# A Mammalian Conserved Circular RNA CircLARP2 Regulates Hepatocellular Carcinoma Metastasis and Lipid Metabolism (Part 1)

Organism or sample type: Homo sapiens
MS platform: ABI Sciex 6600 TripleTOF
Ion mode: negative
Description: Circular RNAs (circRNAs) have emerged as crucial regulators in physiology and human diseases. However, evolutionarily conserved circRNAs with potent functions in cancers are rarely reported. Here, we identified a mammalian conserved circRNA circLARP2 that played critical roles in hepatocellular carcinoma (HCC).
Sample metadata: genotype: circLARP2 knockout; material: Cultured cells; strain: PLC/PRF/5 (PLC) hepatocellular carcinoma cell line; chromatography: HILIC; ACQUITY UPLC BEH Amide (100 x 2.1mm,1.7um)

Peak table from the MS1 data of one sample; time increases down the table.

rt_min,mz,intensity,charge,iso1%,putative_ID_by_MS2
4.17,353.9450,4.4e4,-,-,
4.17,842.8340,3.7e4,1,20,
4.17,256.9662,3.3e4,-,-,
4.17,301.0589,2.3e4,1,14,
4.17,940.8123,1.9e4,1,29,
4.17,355.9420,1.0e4,-,-,
4.17,534.9693,9.7e3,-,-,
4.18,156.9899,1.2e6,1,4,
4.18,646.8745,1.1e5,1,14,
4.18,1038.7873,9.6e3,-,-,
4.19,454.9129,1.2e4,-,-,
4.21,817.9281,1.0e4,1,19,
4.22,228.0634,3.7e5,1,10,
4.22,424.0183,1.0e5,1,11,
4.22,521.9934,6.5e4,1,15,
4.22,326.0403,4.4e4,1,11,
4.22,619.9741,3.2e4,1,19,
4.22,717.9509,2.9e4,1,23,
4.22,815.9237,1.7e4,-,-,
4.23,691.0472,1.6e4,1,20,
4.23,789.0232,1.2e4,-,-,
4.24,130.0861,1.2e6,1,5,C6H12NO2-
4.24,495.0872,3.5e4,-,-,
4.24,593.0651,2.6e4,1,28,
4.24,397.1130,1.2e4,1,23,
4.25,299.1363,4.2e5,1,13,
4.25,333.1213,6.9e4,1,17,
4.25,566.1652,2.2e4,-,-,
4.25,664.1419,1.6e4,-,-,
4.25,372.1335,1.2e4,1,26,
4.26,359.1204,1.5e4,1,17,
4.27,258.0748,4.5e4,-,-,
4.27,283.1617,2.4e4,-,-,
4.29,146.0447,1.6e4,-,-,
4.29,352.1826,1.0e4,1,27,
4.30,190.0695,3.8e4,1,9,C7H12NO5-
4.34,89.0240,7.1e4,-,-,
4.35,310.1145,5.1e4,1,13,
4.37,277.0722,1.4e4,-,-,
4.38,179.0555,1.2e5,1,7,
4.38,385.1590,1.9e4,1,27,
4.38,366.1101,1.7e4,-,-,
4.39,367.1049,7.9e4,1,15,
4.39,366.1068,2.0e4,-,-,
4.40,351.1768,7.7e4,1,18,
4.40,220.0828,4.8e4,1,12,
4.40,119.0342,9.5e3,1,6,
4.42,130.0862,1.3e6,1,5,
4.42,310.1499,2.4e4,1,11,
4.42,283.1623,2.2e4,1,15,
4.43,215.0332,4.5e4,1,9,
4.49,256.0587,2.5e5,1,8,
4.50,408.1320,4.8e4,1,16,
4.50,407.1330,1.1e4,-,-,
4.51,146.0448,1.1e5,1,8,
4.51,367.1327,3.7e4,1,16,
4.52,449.1569,4.3e4,1,19,
4.53,448.1607,1.0e4,-,-,
4.55,439.1927,4.1e4,1,25,
4.55,437.2146,2.6e4,1,23,C18H33N2O10-
4.55,387.1364,1.1e4,1,26,
4.57,218.1028,1.1e6,1,7,
4.57,459.1970,1.1e4,1,21,C18H32N2NaO10-
4.58,146.0804,1.9e4,1,10,
4.59,88.0396,2.6e4,1,4,
4.59,199.0367,2.0e4,1,7,
4.61,335.0493,1.1e4,-,-,
4.62,148.0426,7.6e4,1,8,
4.62,369.1324,4.0e4,-,-,
4.62,116.0342,1.5e4,1,4,
4.71,61.9881,1.4e4,-,-,
4.71,217.0024,1.1e4,-,-,
4.73,128.0347,2.6e5,1,5,
4.73,381.1515,1.2e5,1,12,
4.73,179.0565,1.6e4,1,8,
4.74,359.0845,2.3e5,1,12,
4.74,343.1113,1.6e5,1,10,
4.74,347.0683,1.1e5,1,11,
4.74,331.0937,6.5e4,1,13,
4.74,288.0499,2.1e4,-,-,
4.74,335.0502,1.2e4,-,-,
4.75,160.0610,1.1e5,-,-,
4.75,242.0641,2.7e4,1,11,
4.76,258.0379,8.5e4,1,8,
4.76,246.0199,1.8e4,-,-,
4.78,453.9900,1.5e4,1,14,
4.78,551.9684,1.1e4,1,21,
4.79,60.0171,2.2e4,-,-,
4.82,254.9671,2.4e5,1,7,
4.82,646.8759,1.1e5,1,13,
4.82,744.8551,5.4e4,1,24,
4.82,940.8135,1.6e4,1,25,
4.82,255.9693,1.4e4,-,-,
4.82,1038.7833,1.0e4,-,-,
4.83,156.9899,1.3e6,1,3,
4.83,352.9443,6.2e5,1,7,
4.83,450.9206,2.6e5,1,12,
4.83,548.8983,1.0e5,1,13,
4.83,842.8321,3.2e4,1,24,
4.83,356.9426,9.9e3,1,11,
4.84,826.8557,2.2e4,-,-,
4.84,924.8293,1.1e4,1,24,
4.85,434.9479,1.6e5,1,10,
4.85,532.9242,6.5e4,1,12,
4.85,630.9019,5.9e4,1,13,
4.85,730.8733,1.6e4,1,24,
4.85,410.0015,1.4e4,1,15,
4.85,828.8556,1.2e4,1,27,
4.86,336.9696,3.1e5,1,7,
4.86,238.9932,2.2e5,1,6,
4.86,214.0478,4.3e4,1,12,
4.86,315.9980,2.2e4,-,-,
4.86,413.9757,1.9e4,-,-,
4.86,810.8877,1.6e4,-,-,
4.87,516.9480,6.2e4,1,14,
4.87,614.9271,5.3e4,1,16,
4.87,300.0259,5.1e4,1,15,
4.87,218.0219,5.1e4,-,-,
4.87,278.0418,3.9e4,-,-,
4.87,712.9061,3.2e4,1,25,
4.87,398.0015,2.5e4,1,18,
4.87,394.0288,2.4e4,1,12,
4.87,495.9775,2.2e4,-,-,
4.87,794.9114,2.1e4,1,26,
4.87,492.0052,1.4e4,-,-,
4.89,320.9965,3.4e5,1,7,
4.89,418.9722,1.5e5,1,11,
4.89,180.0659,1.2e5,-,-,
4.89,598.9528,7.7e4,-,-,
4.89,378.0530,3.9e4,-,-,
4.89,696.9330,3.7e4,1,22,
4.89,480.0048,2.6e4,-,-,
4.89,476.0273,2.2e4,-,-,
4.89,296.0539,1.9e4,1,14,
4.89,600.9512,1.8e4,-,-,
4.89,577.9820,1.6e4,-,-,
4.89,659.9880,1.3e4,-,-,
4.89,671.9874,1.1e4,-,-,
4.90,198.0741,2.6e5,1,7,
4.90,403.0006,2.4e5,-,-,
4.90,116.0709,1.0e5,1,6,
4.90,500.9738,7.7e4,1,14,
4.90,262.0675,6.0e4,1,11,
4.90,680.9579,5.4e4,-,-,
4.90,382.0274,4.5e4,1,15,
4.90,460.0561,3.9e4,1,16,
4.90,762.9617,3.6e4,1,23,
4.90,778.9329,2.6e4,1,20,
4.90,640.0373,1.9e4,1,20,
4.90,255.1328,1.7e4,-,-,
4.90,558.0371,1.7e4,-,-,
4.90,644.0089,1.5e4,-,-,
4.90,738.0176,1.3e4,-,-,
4.90,656.0080,1.3e4,-,-,
4.90,682.9543,1.3e4,-,-,
4.90,820.0184,9.4e3,-,-,
4.91,582.9783,9.3e4,1,15,
4.91,664.9809,8.6e4,1,20,
4.91,280.0790,6.1e4,1,12,
4.91,464.0315,3.4e4,-,-,
4.91,542.0586,2.9e4,-,-,
4.91,202.0467,2.9e4,1,11,
4.91,844.9648,2.3e4,-,-,
4.91,706.0725,2.0e4,-,-,
4.91,722.0360,1.6e4,-,-,
4.91,804.0441,1.3e4,-,-,
4.91,942.9454,1.0e4,-,-,
4.91,726.0190,9.6e3,-,-,
4.92,485.0008,1.6e5,1,13,
4.92,362.0808,1.1e5,1,15,
4.92,746.9891,6.6e4,1,17,
4.92,366.0516,5.4e4,1,17,
4.92,284.0512,4.7e4,1,15,
4.92,828.9926,4.6e4,-,-,
4.92,624.0677,2.9e4,1,17,
4.92,628.0411,1.7e4,1,32,
4.92,926.9697,1.5e4,1,23,
4.92,710.0417,1.3e4,1,33,
4.92,1008.9674,1.2e4,-,-,
4.93,567.0063,2.0e5,1,15,
4.93,649.0111,1.9e5,1,19,
4.93,444.0810,1.0e5,1,15,
4.93,448.0564,5.1e4,1,18,
4.93,910.9926,2.8e4,1,27,
4.93,706.0661,2.7e4,1,18,
4.93,788.0689,1.9e4,1,27,
4.93,992.9982,1.8e4,1,29,
4.93,870.0735,1.3e4,1,24,
4.93,1075.0096,1.3e4,1,29,
4.94,731.0120,1.3e5,1,23,
4.94,181.0706,1.0e5,1,10,
4.94,813.0149,7.7e4,1,25,
4.94,526.0861,5.6e4,1,23,
4.94,895.0192,4.9e4,1,29,
4.94,608.0936,4.5e4,-,-,
4.94,530.0602,3.5e4,1,24,
4.94,612.0617,2.7e4,1,25,
4.95,977.0251,3.4e4,1,28,
4.95,690.0940,3.3e4,1,31,
4.95,1059.0291,2.2e4,1,31,
4.95,694.0674,2.0e4,1,31,
4.95,1141.0317,1.6e4,-,-,
4.96,854.1029,1.4e4,1,39,
4.96,776.0685,1.2e4,-,-,
4.97,179.0539,1.1e4,-,-,
4.97,738.9941,1.1e4,-,-,
5.02,141.0162,2.3e6,-,-,
5.02,206.0102,1.0e4,-,-,
5.04,143.0205,2.0e4,-,-,
5.05,142.0199,8.5e4,-,-,
5.06,140.5813,1.5e4,-,-,
5.06,821.0014,1.4e4,-,-,
5.08,1127.0565,1.0e4,-,-,
5.09,470.0320,1.8e5,-,-,
5.09,442.0662,7.2e4,-,-,
5.09,688.0791,6.6e4,1,19,
5.09,524.0706,6.1e4,1,20,
5.09,360.0637,5.9e4,-,-,
5.09,770.0859,5.1e4,1,29,
5.09,852.0889,4.0e4,1,24,
5.09,934.0877,2.4e4,1,31,
5.09,114.0556,1.8e4,-,-,
5.09,1016.1018,1.7e4,1,33,
5.09,689.0750,1.3e4,-,-,
5.10,196.0589,8.5e4,-,-,
5.10,606.0738,5.6e4,1,19,
5.10,278.0614,2.5e4,-,-,
5.10,225.0246,2.0e4,-,-,
5.10,1016.0890,1.6e4,1,44,
5.10,443.0759,1.3e4,-,-,
5.11,225.0235,1.6e4,-,-,
5.12,307.0273,5.1e4,-,-,
5.15,702.0559,7.0e4,-,-,
5.15,1030.0690,2.0e4,1,37,
5.15,888.0473,1.7e4,1,32,
5.15,554.0414,1.0e4,-,-,
5.16,210.0376,2.2e5,1,9,
5.16,456.0437,1.3e5,-,-,
5.16,128.0345,1.1e5,1,8,
5.16,538.0510,9.5e4,1,21,
5.16,620.0549,9.4e4,1,20,
5.16,374.0428,9.2e4,1,15,
5.16,784.0582,6.3e4,-,-,
5.16,642.0377,5.8e4,-,-,
5.16,560.0333,5.4e4,1,18,
5.16,478.0303,5.3e4,-,-,
5.16,292.0441,4.9e4,-,-,
5.16,724.0390,4.1e4,1,19,
5.16,866.0647,3.9e4,-,-,
5.16,396.0281,3.2e4,-,-,
5.16,948.0671,2.9e4,1,37,
5.16,806.0495,2.9e4,-,-,
5.16,314.0219,2.8e4,-,-,
5.16,279.0598,2.0e4,-,-,
5.16,970.0474,1.9e4,-,-,
5.16,1112.0693,1.5e4,-,-,
5.16,1052.0543,1.1e4,1,43,
5.16,1194.0809,9.8e3,1,38,
5.19,634.0398,2.6e5,1,25,
5.19,920.5583,1.5e4,1,19,
5.20,961.0486,3.3e5,-,-,
5.20,552.0357,2.8e5,-,-,
5.20,470.0332,2.0e5,-,-,
5.20,963.0555,2.5e4,-,-,
5.20,228.0471,1.2e4,-,-,
5.21,799.0447,4.0e4,1,22,
5.21,1166.0612,2.8e4,-,-,
5.21,1125.5545,2.3e4,-,-,
5.21,961.5539,1.7e4,-,-,
5.21,718.0496,1.6e4,1,20,
5.21,800.0468,1.1e4,1,18,
5.21,879.5437,1.1e4,-,-,
5.22,985.0110,3.9e4,1,32,
5.23,387.0255,3.1e6,-,-,
5.23,389.0296,6.2e4,-,-,
5.23,820.9996,3.5e4,-,-,
5.23,739.0018,3.3e4,1,17,
5.23,1067.0154,3.3e4,-,-,
5.23,1149.0176,2.3e4,1,32,
5.23,656.9928,2.1e4,-,-,
5.23,1045.0628,1.7e4,1,37,
5.23,385.8127,1.3e4,1,25,
5.24,469.0283,2.1e6,-,-,
5.24,715.0391,1.8e6,-,-,
5.24,223.0196,1.1e6,-,-,
5.24,879.0460,5.0e5,1,20,
5.24,471.0310,4.3e4,-,-,
5.24,1126.0563,4.0e4,1,34,
5.25,797.0439,8.5e5,1,18,
5.25,553.0368,6.0e4,-,-,
5.26,962.0557,8.6e4,-,-,
5.26,1002.0520,4.3e4,1,24,
5.26,1084.0568,4.2e4,1,22,
5.26,1084.5604,2.7e4,-,-,
5.26,920.0464,2.4e4,1,25,
5.26,1166.5688,1.9e4,-,-,
5.26,1068.0193,1.1e4,-,-,
5.26,1127.0502,1.1e4,-,-,
5.27,551.0314,2.4e6,-,-,
5.27,633.0356,2.2e6,-,-,
5.27,1043.0525,2.2e5,1,27,
5.27,1125.0575,1.5e5,-,-,
5.27,1002.5581,2.3e4,-,-,
5.27,1043.5577,2.1e4,1,31,
5.27,304.0702,1.3e4,-,-,
5.27,1167.0702,1.1e4,1,11,
5.27,385.8169,1.1e4,-,-,
5.28,305.0218,3.7e6,1,6,
5.28,716.0437,2.6e5,1,25,
5.28,388.0289,2.4e5,-,-,
5.28,224.0232,6.8e4,-,-,
5.36,904.0087,1.1e4,-,-,
5.36,822.0117,9.5e3,-,-,
5.40,821.0088,4.7e4,-,-,
5.40,903.0056,4.7e4,-,-,
5.40,738.9991,4.4e4,1,20,
5.40,656.9978,3.9e4,1,16,
5.40,574.9931,2.6e4,1,16,
5.40,492.9900,1.8e4,-,-,
5.41,821.0010,4.8e4,1,22,
5.41,410.9854,2.4e4,1,13,
5.41,509.0215,1.1e4,1,13,
5.42,345.0134,2.4e4,1,15,
5.43,427.0167,1.4e4,1,15,
5.44,328.9824,1.2e4,-,-,
5.51,416.0526,6.5e4,-,-,
5.51,498.0546,3.8e4,-,-,
5.51,662.0594,2.4e4,-,-,
5.51,60.0171,2.0e4,-,-,
5.52,170.0425,2.0e5,-,-,
5.52,252.0465,3.9e4,-,-,
5.52,527.0823,2.8e4,-,-,
5.52,609.0832,1.8e4,-,-,
5.52,638.1069,1.7e4,-,-,
5.52,720.1144,9.6e3,-,-,
5.54,503.1293,1.1e5,1,15,
5.54,392.1011,8.7e4,-,-,
5.54,474.1040,5.6e4,-,-,
5.54,614.1618,4.7e4,1,20,
5.54,585.1362,2.9e4,-,-,
5.54,696.1645,1.4e4,-,-,
5.55,421.1295,1.9e5,1,15,
5.55,532.1593,1.3e5,-,-,
5.55,643.1950,4.3e4,-,-,
5.55,322.0297,1.2e4,-,-,
5.55,293.0078,1.0e4,-,-,
5.55,644.1893,9.6e3,-,-,
5.56,199.0693,9.3e5,1,5,
5.56,310.1000,6.6e4,-,-,
5.56,211.0007,5.8e4,1,8,C5H8O7P-
5.56,545.1546,1.4e4,-,-,
5.56,128.0330,1.1e4,-,-,
5.56,434.1198,9.7e3,1,17,
5.57,352.1206,2.7e4,1,14,
5.57,394.1427,1.9e4,-,-,
5.58,88.0397,4.7e5,1,3,
5.58,241.0898,3.5e5,1,7,
5.58,311.0975,6.1e4,1,10,
5.58,400.1445,4.3e4,1,19,
5.58,161.0454,2.7e4,1,6,
5.58,181.0704,9.7e3,-,-,C6H14O6 [M-H]-
5.59,223.0796,9.9e3,-,-,
5.60,283.1114,8.7e5,1,6,
5.60,130.0599,8.7e4,1,5,
5.60,442.1661,8.7e4,1,16,
5.60,436.1631,4.1e4,1,17,
5.60,265.1016,2.1e4,-,-,
5.61,212.0644,2.6e4,1,10,
5.61,858.4226,1.4e4,1,40,
5.61,152.0431,1.3e4,-,-,
5.61,288.0804,1.1e4,1,16,
5.64,135.0295,1.8e4,1,5,
5.67,229.0790,4.0e4,-,-,
5.68,239.0772,4.4e4,1,9,
5.70,259.0904,8.5e5,1,6,
5.70,200.0531,2.9e4,1,9,
5.72,400.1303,3.6e4,1,14,
5.72,541.1712,1.3e4,1,19,
5.72,281.0721,1.0e4,1,23,
5.72,275.0641,1.0e4,-,-,
5.72,203.0279,1.0e4,1,6,
5.75,118.0498,5.3e5,1,4,
5.75,430.1553,4.1e5,1,13,
5.75,595.1412,1.9e4,1,25,C20H24N10O10P-
5.75,161.0449,1.2e4,-,-,
5.76,311.0972,2.1e4,1,13,
5.78,639.3459,1.6e4,1,34,
5.81,245.0423,8.2e5,1,4,
5.81,386.0815,4.2e4,1,11,
5.81,173.0928,2.8e4,-,-,
5.81,152.9955,9.4e3,-,-,
5.83,896.4829,4.7e4,1,41,
5.84,215.0640,2.7e4,1,12,
5.85,74.0241,3.5e5,1,2,
5.86,155.0454,1.4e4,1,10,
5.86,171.0380,1.1e4,1,6,
5.87,290.0868,1.2e4,-,-,C11H16NO8-
5.92,217.1176,9.8e3,1,13,
5.94,61.9881,1.6e4,-,-,
5.98,501.1926,1.7e4,1,21,
